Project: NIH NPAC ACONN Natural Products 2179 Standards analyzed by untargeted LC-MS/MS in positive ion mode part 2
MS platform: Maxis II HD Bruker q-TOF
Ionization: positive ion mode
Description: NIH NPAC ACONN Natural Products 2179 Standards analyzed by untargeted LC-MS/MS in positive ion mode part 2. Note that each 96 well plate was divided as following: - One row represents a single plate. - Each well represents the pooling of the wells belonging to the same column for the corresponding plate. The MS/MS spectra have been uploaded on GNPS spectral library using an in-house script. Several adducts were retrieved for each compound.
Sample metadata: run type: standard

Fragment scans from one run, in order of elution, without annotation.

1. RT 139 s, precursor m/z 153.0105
m/z (Th),abundance
143.970,147
141.988,97
141.016,322
140.981,495
139.001,170
127.002,138
123.007,302
118.018,302
110.017,205
109.010,123
108.990,158
101.016,90
100.006,121
97.007,999
88.990,149
79.020,109
78.996,442
74.930,116

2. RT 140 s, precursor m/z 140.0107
m/z (Th),abundance
131.996,149
127.956,159
124.963,936
122.987,302
122.971,104
119.016,148
118.994,141
117.017,160
111.023,122
110.007,129
109.009,231
107.007,124
99.004,999
97.007,793
80.991,216
80.024,138
78.994,101
76.965,139

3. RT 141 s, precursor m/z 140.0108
m/z (Th),abundance
126.984,264
124.999,252
124.963,648
122.022,167
119.014,154
118.988,175
110.014,319
109.970,161
106.014,127
104.961,168
101.994,156
99.003,999
97.008,640
90.989,189
90.969,127
88.988,160
80.992,250
78.995,251

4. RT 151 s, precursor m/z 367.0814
m/z (Th),abundance
311.045,152
287.044,334
269.034,321
251.022,259
243.056,157
239.027,195
227.025,183
195.000,162
194.057,171
177.055,999
176.991,237
158.999,194
145.029,518
135.044,268
134.996,159
117.033,192
116.986,287
98.974,345

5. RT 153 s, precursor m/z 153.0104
m/z (Th),abundance
141.982,105
141.014,316
140.977,342
139.912,123
139.003,97
132.016,169
123.008,387
118.018,388
110.019,336
108.991,118
104.998,136
101.013,184
100.940,100
97.009,999
90.971,133
88.952,98
79.023,241
78.993,445

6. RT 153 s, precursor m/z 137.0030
m/z (Th),abundance
118.948,40
116.006,108
110.130,33
109.987,49
107.990,65
105.005,76
104.014,500
102.956,52
95.998,824
95.010,999
87.997,104
87.929,63
86.993,500
86.045,38
86.024,44
86.002,306
80.994,38
77.987,350

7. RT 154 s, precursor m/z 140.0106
m/z (Th),abundance
131.997,131
125.973,99
124.997,135
124.968,72
120.021,277
118.995,116
117.003,158
111.019,112
110.009,129
106.956,155
105.047,132
101.994,125
99.002,356
98.004,158
97.008,999
95.031,104
79.988,134
78.998,524

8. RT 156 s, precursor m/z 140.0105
m/z (Th),abundance
126.981,119
125.989,165
125.004,100
124.967,328
122.983,199
119.013,133
117.021,305
115.020,110
109.971,106
108.996,196
108.968,123
99.004,610
97.009,999
95.014,158
88.994,63
80.990,305
79.022,146
78.999,400

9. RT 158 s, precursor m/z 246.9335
m/z (Th),abundance
204.944,76
189.916,222
187.003,347
186.930,815
171.905,786
168.992,258
168.919,531
159.007,999
153.894,357
143.983,283
143.011,655
140.996,348
126.924,55
125.001,290
109.981,62
108.913,156
99.004,57
90.903,206

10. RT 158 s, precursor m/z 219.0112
m/z (Th),abundance
219.009,67
201.001,91
169.897,61
159.966,72
159.082,81
159.007,999
158.953,197
150.944,56
145.981,108
143.983,551
140.995,110
140.002,104
139.052,61
137.011,97
134.963,104
105.071,77
104.979,60
97.004,65

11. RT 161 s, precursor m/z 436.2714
m/z (Th),abundance
418.259,198
401.248,136
400.252,200
382.236,263
364.212,140
341.122,154
251.145,119
223.149,228
209.133,252
199.148,154
194.108,151
170.113,125
166.060,312
165.057,999
157.103,129
156.092,165
133.100,162
119.087,133

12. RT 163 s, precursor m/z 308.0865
m/z (Th),abundance
295.087,87
281.084,58
248.972,116
230.044,51
226.043,71
217.145,56
201.020,51
193.129,72
188.965,276
170.956,679
166.059,67
165.056,999
165.010,75
162.053,88
152.945,294
150.028,111
122.037,313
74.931,572
